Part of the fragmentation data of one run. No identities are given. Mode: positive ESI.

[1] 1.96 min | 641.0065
641.0042: 100.00
625.3294: 23.86
615.0649: 20.46
602.0210: 45.46
595.8117: 19.32
583.1430: 19.32
542.9340: 20.46
503.3443: 32.96
496.1998: 23.86
450.7884: 23.86
398.9655: 19.32
385.8762: 23.86
373.9751: 21.59
370.9789: 34.08
333.9548: 22.73
327.7721: 26.15
324.1890: 30.69
310.9771: 26.15
271.9306: 21.59
192.9234: 22.73
179.0671: 35.23

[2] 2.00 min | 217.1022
217.1043: 100.00
195.0115: 5.59
174.9527: 5.92
174.0783: 8.55

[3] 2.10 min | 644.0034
644.0131: 100.00
642.0894: 4.69
641.4953: 11.19
641.0098: 7.22
640.9648: 4.15
623.0512: 2.89
605.2534: 4.69
604.8594: 5.96
603.0172: 3.61
602.0234: 5.41
601.9952: 4.33
564.7044: 3.07
547.7980: 3.79
533.3466: 4.33
518.0214: 4.51
512.2405: 4.33
504.0379: 6.68
489.7191: 3.07
470.9112: 4.15
437.2834: 6.68
428.8138: 3.25
404.9554: 3.61
393.0684: 5.60
373.9763: 5.05
350.9906: 5.41
339.1821: 5.96
336.0628: 3.07
284.9934: 3.25
284.8950: 3.07
248.9836: 3.61

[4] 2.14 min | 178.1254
178.1234: 100.00
167.0206: 8.53
163.0667: 9.84
161.9854: 7.54
150.0158: 14.43
134.0686: 9.51
132.9816: 7.87
119.0483: 14.10
91.0504: 5.25

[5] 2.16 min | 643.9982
640.9952: 100.00
640.9011: 37.07
617.8247: 32.26
603.0215: 27.41
602.0199: 67.71
589.9791: 30.64
541.0122: 35.48
537.7933: 25.80
527.3294: 29.03
519.8491: 74.14
510.8042: 38.70
506.8351: 30.64
504.3134: 40.32
501.9899: 27.41
462.7422: 27.41
448.1351: 30.64
446.7147: 56.43
440.8056: 33.85
440.2432: 25.80
392.8241: 30.64
378.9415: 25.80
367.0056: 25.80
326.8406: 30.64
316.9347: 54.81
262.0917: 29.03
257.1142: 30.64
228.8964: 33.85
199.0813: 32.26
198.9304: 35.48
154.9801: 33.85

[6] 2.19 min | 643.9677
641.5072: 33.01
640.9995: 100.00
623.1146: 16.50
619.9344: 19.42
603.8669: 17.48
602.0358: 20.39
587.9365: 35.92
583.0606: 18.45
569.7847: 27.18
549.9875: 18.45
541.9938: 17.48
518.0072: 38.84
509.8052: 16.50
492.8963: 33.01
479.0461: 18.45
418.8572: 16.50
376.9462: 18.45
323.2474: 33.01
321.0302: 15.53
318.9926: 18.45
268.9665: 23.31
267.0912: 23.31
241.0005: 20.39
215.0625: 17.48
208.9443: 25.25

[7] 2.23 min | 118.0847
118.0858: 100.00
116.1031: 6.05
103.0150: 8.20

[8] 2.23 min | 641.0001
602.0231: 62.50
599.9529: 37.50
588.6895: 77.10
571.1950: 70.85
569.4521: 45.83
567.9163: 37.50
556.1208: 41.67
521.0017: 50.00
482.8041: 41.67
463.1201: 37.50
460.0982: 50.00
354.2350: 41.67
254.8772: 43.75
246.9222: 62.50
234.9616: 62.50
214.9285: 58.35
170.9949: 100.00

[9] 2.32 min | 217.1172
208.8464: 70.97
202.9880: 51.62
194.9436: 70.97
174.9521: 70.97
129.9690: 100.00
126.9647: 74.22

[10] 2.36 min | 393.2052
393.2095: 100.00
361.0085: 4.85
360.0159: 7.75
358.0164: 4.26
356.0003: 4.26
355.9467: 3.88
350.9927: 5.43
342.9783: 4.85
331.1820: 4.65
327.1662: 4.65
319.0885: 6.59
308.9750: 4.07
278.9683: 7.17
270.9420: 3.30
268.1622: 5.62
227.2255: 5.62
227.1722: 4.46
225.1279: 5.04
220.9324: 3.49
201.0915: 4.46
179.0265: 4.85
131.1052: 5.23

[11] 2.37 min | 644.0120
644.0104: 100.00
641.5055: 4.16
641.0013: 19.63
626.0958: 3.49
622.0353: 3.00
617.9754: 4.66
614.7951: 2.83
606.7908: 2.83
604.7315: 3.16
602.0181: 4.66
572.9469: 4.33
548.8135: 3.16
540.0168: 3.00
537.8469: 3.99
524.7945: 3.83
440.9602: 4.66
416.9653: 4.66
395.3184: 3.33
379.0081: 5.66
360.9339: 5.16
352.0474: 2.83
349.0097: 4.33
344.9963: 4.16
329.9243: 4.99
292.0739: 3.66
243.0606: 4.33
240.8677: 5.99
198.9417: 3.49
172.9753: 3.33
135.0034: 3.00
80.9475: 4.49

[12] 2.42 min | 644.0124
644.0123: 100.00
641.5049: 5.93
640.9926: 15.64
638.9560: 4.31
593.5605: 6.20
580.8740: 5.12
562.0060: 4.58
561.9449: 8.62
526.7651: 5.66
501.1112: 6.47
457.9890: 8.36
435.0595: 12.67
415.9693: 5.93
415.9081: 6.47
409.1981: 6.20
388.7998: 4.85
332.9857: 5.12
273.0766: 5.39
251.1239: 5.66
207.9560: 8.89

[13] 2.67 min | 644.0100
644.0087: 100.00
641.0079: 24.15
622.0281: 10.50
604.9522: 8.66
604.0280: 6.04
588.8859: 4.20
582.0212: 6.30
580.5792: 7.61
561.0617: 5.77
507.8932: 5.51
495.8961: 6.56
495.5379: 7.87
462.7567: 6.56
412.1655: 5.77
383.8212: 5.51
374.8389: 6.04
351.9624: 4.72
344.9130: 8.92
320.9537: 7.09
311.0800: 7.87
289.0082: 6.82
258.9373: 5.51
248.0424: 6.56

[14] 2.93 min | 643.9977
641.9994: 64.30
640.9975: 100.00
619.8618: 32.15
618.9839: 39.30
609.9307: 60.70
603.2983: 30.35
602.0315: 39.30
599.8295: 35.72
598.9554: 33.93
596.9897: 28.57
562.0201: 33.93
559.9881: 53.56
542.8882: 71.44
506.9210: 32.15
497.7699: 30.35
418.9915: 33.93
413.1484: 53.56
410.7755: 44.63
403.1263: 57.15
378.0282: 64.30
368.9637: 48.22
343.8500: 66.07
269.9297: 58.93
260.9367: 48.22
189.0199: 28.57

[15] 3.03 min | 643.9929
641.4980: 61.36
641.3004: 34.08
640.9952: 100.00
640.6710: 32.96
632.8447: 46.60
624.0128: 23.86
603.0455: 36.36
600.9232: 25.00
592.7959: 44.32
582.0116: 36.36
580.9628: 23.86
578.9606: 31.80
558.8943: 22.72
545.0624: 22.72
539.0338: 23.86
527.9911: 29.54
493.1060: 31.80
489.9963: 23.86
484.9972: 27.28
481.0205: 38.64
480.2170: 27.28
474.7664: 26.14
468.8232: 21.58
430.9880: 25.00
424.4737: 30.68
417.6604: 31.80
387.9948: 21.58
387.1275: 30.68
380.9398: 21.58
361.2712: 48.85
309.0967: 36.36
295.3636: 35.24
283.0301: 22.72
255.0341: 34.08
223.1300: 22.72
157.0581: 32.96

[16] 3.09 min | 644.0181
644.0131: 100.00
642.3176: 3.59
641.5034: 5.06
640.9973: 17.09
627.0488: 5.48
622.8035: 7.81
608.2751: 3.38
602.0272: 11.18
598.0882: 5.27
575.0518: 3.59
569.1505: 4.43
564.7404: 3.38
556.6235: 6.75
551.4956: 6.12
535.8889: 4.22
531.7976: 4.22
499.8922: 5.48
483.9661: 5.27
478.4502: 8.01
464.9971: 6.12
464.7932: 3.80
464.4770: 4.85
420.9620: 3.80
369.8949: 4.85
369.1945: 5.48
369.0129: 4.22
351.9717: 6.54
347.0073: 6.12
341.1303: 4.85
325.0782: 4.64
322.8658: 3.80
312.9850: 4.43
248.9836: 4.64
219.0478: 5.27
169.0232: 4.85

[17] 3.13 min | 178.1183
175.9988: 37.97
166.9463: 25.31
150.0224: 43.05
149.0097: 35.44
147.0812: 30.38
133.0477: 36.72
120.0522: 31.65
119.0491: 100.00
91.0547: 69.62

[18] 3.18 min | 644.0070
644.0133: 100.00
641.5090: 6.23
641.0241: 8.83
640.9932: 4.68
638.9036: 5.45
637.7260: 5.45
618.7975: 8.57
611.3837: 4.68
604.3269: 5.98
604.0414: 6.75
602.0327: 5.45
588.2861: 4.68
587.8602: 5.45
582.0104: 9.61
575.8663: 5.98
569.3832: 6.49
532.7474: 6.49
515.3112: 6.49
484.3934: 4.42
459.9645: 5.19
457.9838: 8.57
455.9903: 4.68
416.6655: 8.05
385.8598: 9.61
341.8444: 8.57
326.9349: 4.42
313.1914: 5.98
293.0826: 6.75
253.9133: 5.71
247.1854: 7.01
246.9252: 4.68
232.9357: 10.65
195.0347: 5.98
158.9076: 7.01

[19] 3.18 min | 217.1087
217.1058: 100.00
201.1493: 5.98
181.1193: 4.79
174.9962: 4.54
167.1036: 6.70
166.9473: 5.26
163.0560: 11.00
133.9751: 6.22
131.0019: 10.53
84.9582: 5.26

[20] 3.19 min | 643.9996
641.4927: 100.00
641.3515: 69.60
641.0074: 64.26
623.0931: 37.49
607.1132: 32.13
603.0218: 69.60
602.0183: 98.21
598.9980: 71.39
585.0962: 39.28
583.2805: 67.85
579.8810: 35.70
569.0696: 35.70
559.9575: 53.55
557.4686: 39.28
556.9347: 41.06
550.4796: 66.06
543.0734: 32.13
455.9888: 35.70
433.0144: 30.34
399.3953: 35.70
396.3904: 44.62
388.9324: 28.57
382.9184: 30.34
378.9058: 50.00
352.9368: 32.13
319.0332: 39.28
269.9847: 50.00
214.0767: 57.13
155.0808: 32.13

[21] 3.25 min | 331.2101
331.2064: 100.00
329.1978: 17.93
311.1980: 2.75
308.2043: 2.42
307.2060: 6.93
306.8907: 2.20
252.9996: 3.52
245.0239: 3.63
237.1101: 2.53
232.1048: 2.97
209.1893: 2.20
205.1749: 4.73
199.9564: 4.73
195.1783: 2.42
172.9506: 3.19
113.9597: 2.97
109.1009: 3.63

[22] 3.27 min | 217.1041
217.1041: 100.00
213.9534: 5.50
201.1624: 12.37
194.9369: 8.25
193.0473: 9.97
181.1224: 8.59
174.9512: 7.90
140.9991: 5.50

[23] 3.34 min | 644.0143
644.0093: 100.00
640.9913: 23.12
638.9572: 8.71
607.6329: 8.41
607.3339: 8.11
606.1317: 4.80
604.0475: 5.40
602.0273: 6.01
598.1190: 5.40
596.8752: 6.30
587.1353: 4.80
562.0043: 6.01
549.0576: 7.51
522.9815: 5.40
494.1317: 6.01
493.0377: 7.81
490.3590: 9.31
451.0316: 6.60
421.1003: 5.40
413.9823: 8.11
359.9337: 6.01
337.9160: 6.01
312.8244: 9.91
282.9379: 12.31
232.8804: 5.40
221.1014: 8.41
171.0175: 5.11
164.9855: 7.21

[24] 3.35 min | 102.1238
102.1271: 100.00
102.0930: 16.03
101.0688: 5.04

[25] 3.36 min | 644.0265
642.1572: 55.34
641.5076: 48.94
641.2908: 44.69
641.0048: 100.00
639.1615: 40.41
624.0135: 40.41
622.0218: 57.46
603.9781: 38.29
602.0133: 42.56
584.1976: 34.04
578.0264: 48.94
565.0831: 63.83
558.0115: 53.21
556.9399: 42.56
553.3005: 36.17
548.9552: 55.34
545.4997: 55.34
526.9197: 44.69
505.0164: 59.59
494.9010: 57.46
484.5831: 57.46
462.1216: 42.56
431.7126: 46.81
390.0247: 55.34
330.2470: 51.06
322.0174: 57.46
301.0595: 89.38
261.0214: 48.94
244.9738: 40.41
238.9487: 46.81
234.9019: 53.21
233.0694: 46.81
229.1138: 38.29
225.0761: 48.94
185.0771: 61.71
96.0454: 42.56

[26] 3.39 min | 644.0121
644.0070: 100.00
641.0339: 9.83
640.9958: 6.07
640.3282: 4.62
635.9608: 5.78
625.4225: 4.62
624.8980: 10.41
614.5430: 9.25
604.1325: 7.23
600.0757: 7.23
596.8373: 4.91
594.4648: 7.23
578.5997: 5.49
539.7509: 5.78
531.8939: 5.78
518.0018: 8.96
482.1378: 6.07
465.1243: 7.51
460.9784: 6.93
446.1826: 6.36
439.9714: 7.51
423.0027: 9.25
404.4588: 10.98
393.9687: 6.93
371.0200: 6.93
352.9517: 7.81
335.9413: 4.91
332.8472: 13.00
325.8645: 5.78

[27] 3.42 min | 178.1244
178.1259: 100.00
172.9510: 9.30
172.9050: 5.35
164.0624: 17.19
158.9539: 6.20
119.0477: 15.21
98.9847: 6.48
92.0598: 7.32

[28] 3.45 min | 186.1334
186.1310: 31.42
181.1257: 42.63
181.0999: 9.94
163.1170: 100.00
162.9974: 5.77
162.0461: 8.01
161.9622: 8.97
145.1008: 26.61
143.0824: 9.30
131.0374: 7.05
129.0786: 9.94
127.0956: 21.15
107.0509: 5.77
95.0161: 9.94
93.0347: 6.41
77.0026: 5.13
75.0254: 23.07

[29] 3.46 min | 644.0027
644.0120: 100.00
641.9929: 9.54
641.5355: 11.84
640.9993: 11.18
628.2999: 9.87
625.0541: 8.55
622.0309: 6.25
620.6215: 7.24
608.6979: 7.24
606.0138: 9.87
603.8829: 5.59
603.0422: 6.58
589.0275: 11.51
582.0237: 13.82
563.0019: 5.59
562.4653: 8.22
562.0076: 6.58
552.9565: 5.59
549.0441: 8.22
545.9070: 5.59
539.9852: 5.92
532.9876: 12.50
525.0292: 5.59
512.9468: 8.22
511.7493: 10.20
477.8044: 7.24
471.8282: 7.89
435.9771: 7.24
358.9821: 8.88
293.1363: 6.25
284.9256: 9.54
261.1423: 8.88
261.1057: 7.24
246.9917: 7.89
225.0186: 6.91
166.9931: 7.24

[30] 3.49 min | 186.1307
181.1260: 36.72
181.0837: 3.88
165.1125: 5.72
164.1177: 3.14
163.9350: 4.61
163.1143: 100.00
162.8856: 5.91
153.9614: 5.35
146.1198: 3.32
146.0998: 4.61
145.1033: 12.92
144.1367: 6.82
128.1023: 4.80
127.0934: 7.01
123.1160: 3.88
120.9751: 4.98
112.9882: 5.54
111.0424: 4.24
107.0537: 5.54
83.0856: 4.80
75.0242: 9.22

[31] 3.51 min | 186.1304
186.1329: 49.83
183.1233: 4.19
182.1302: 3.19
181.9460: 3.02
181.1245: 38.43
181.0158: 4.86
165.1112: 3.02
164.1177: 14.10
163.9514: 4.86
163.1732: 4.53
163.1155: 100.00
163.0867: 3.36
163.0087: 3.19
161.9702: 3.52
159.0132: 6.04
146.9644: 2.68
145.9312: 3.36
145.1073: 4.53
135.0861: 4.19
127.0935: 15.10
117.9761: 3.86
114.9507: 4.53
97.0455: 4.03
77.0068: 4.03
75.0254: 9.23

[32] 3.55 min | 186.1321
181.1239: 22.53
179.9894: 4.23
163.1163: 100.00
158.9735: 4.43
145.1055: 5.03
140.9922: 4.63
139.0789: 7.24
127.0946: 7.45
107.0531: 7.45
103.0562: 4.63
100.0565: 3.62
95.0153: 7.24
93.0346: 11.27
89.0414: 6.44
85.0489: 5.23
84.9532: 7.65
75.0277: 10.46

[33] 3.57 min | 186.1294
186.1281: 11.08
181.1276: 23.06
164.1159: 10.20
163.9423: 6.87
163.1149: 100.00
153.9610: 4.88
145.1051: 13.53
127.0922: 8.42
119.9727: 5.10
116.9691: 5.99
116.1084: 4.66
101.0946: 4.43
99.0622: 6.21
79.0220: 6.87
75.0246: 5.10

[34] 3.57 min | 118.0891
118.0864: 100.00
115.0550: 7.03
91.0512: 4.62

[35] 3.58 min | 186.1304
186.1282: 9.19
182.1250: 5.76
181.9520: 3.42
181.1255: 28.10
169.1250: 6.12
169.1046: 4.68
167.9985: 7.21
163.1161: 100.00
163.0709: 3.60
162.0083: 5.76
157.0604: 4.50
155.0519: 5.40
146.9597: 5.40
145.9279: 4.50
145.1028: 4.32
128.1019: 6.30
127.0954: 13.70
127.0776: 4.68
117.9800: 3.60
116.9694: 4.14
111.0280: 5.76
102.9693: 3.60
99.0604: 3.60
96.0412: 5.40
79.0190: 5.94
75.0232: 3.78

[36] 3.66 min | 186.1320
186.1302: 22.91
181.1249: 56.35
167.0938: 4.30
164.1122: 5.25
163.9359: 4.30
163.1158: 100.00
159.0753: 4.53
145.1035: 25.78
127.0946: 28.17
121.0667: 16.71
109.0543: 5.01
102.0353: 5.97
93.0361: 6.68
89.0381: 4.77
83.0862: 7.16
75.0247: 4.30

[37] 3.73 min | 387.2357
387.2387: 100.00
383.0192: 3.85
371.2175: 4.57
368.9620: 6.01
368.2835: 6.97
358.1149: 9.38
340.0076: 5.53
337.2222: 7.21
331.9317: 6.73
327.1872: 4.33
292.8471: 4.81
287.1222: 3.85
283.2588: 6.73
264.9625: 4.33
213.0471: 6.25
193.1471: 7.93
189.0603: 5.29
181.1131: 4.09
155.0775: 4.57
147.1197: 6.01
135.1170: 6.49
131.0880: 9.86
124.0286: 6.73
117.0927: 6.01

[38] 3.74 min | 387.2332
387.2325: 100.00
385.2572: 4.98
385.1990: 2.99
370.9504: 2.99
369.1869: 3.86
356.9913: 3.49
355.9612: 2.37
321.0119: 1.99
307.1317: 3.61
295.1985: 2.74
256.8309: 4.73
239.9478: 2.86
231.0114: 3.49
177.1108: 3.49
176.1375: 3.24
166.9295: 3.86
161.0705: 3.36
152.9445: 2.99
151.1193: 5.23
127.0775: 5.48
80.9426: 2.74

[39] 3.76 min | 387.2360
387.2334: 100.00
385.2876: 9.88
385.2413: 9.36
385.1906: 3.81
355.9898: 4.51
333.0916: 3.99
331.2168: 4.68
315.0699: 3.12
314.0880: 2.95
312.9211: 3.64
289.8072: 5.89
275.0500: 4.16
247.0677: 3.29
244.9961: 3.12
232.9512: 3.47
213.1042: 3.12
212.9144: 3.64
206.2009: 5.03
193.0741: 5.72
157.0800: 4.68
155.9754: 3.99
133.0355: 6.07
129.0533: 4.16
85.0687: 4.85

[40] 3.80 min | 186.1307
182.1148: 4.88
181.1249: 51.90
167.0688: 4.18
165.1245: 4.35
163.9643: 4.01
163.1162: 100.00
146.9627: 3.31
146.1030: 4.18
145.1014: 20.39
137.0124: 4.35
127.0944: 28.56
103.0595: 4.88
95.0181: 4.18
93.0373: 15.33
91.0245: 8.36
89.0402: 5.58

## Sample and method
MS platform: maXis
Study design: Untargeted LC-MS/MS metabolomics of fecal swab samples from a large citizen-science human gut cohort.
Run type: blank
Dataset: AmericanGut3K dataset
MassIVE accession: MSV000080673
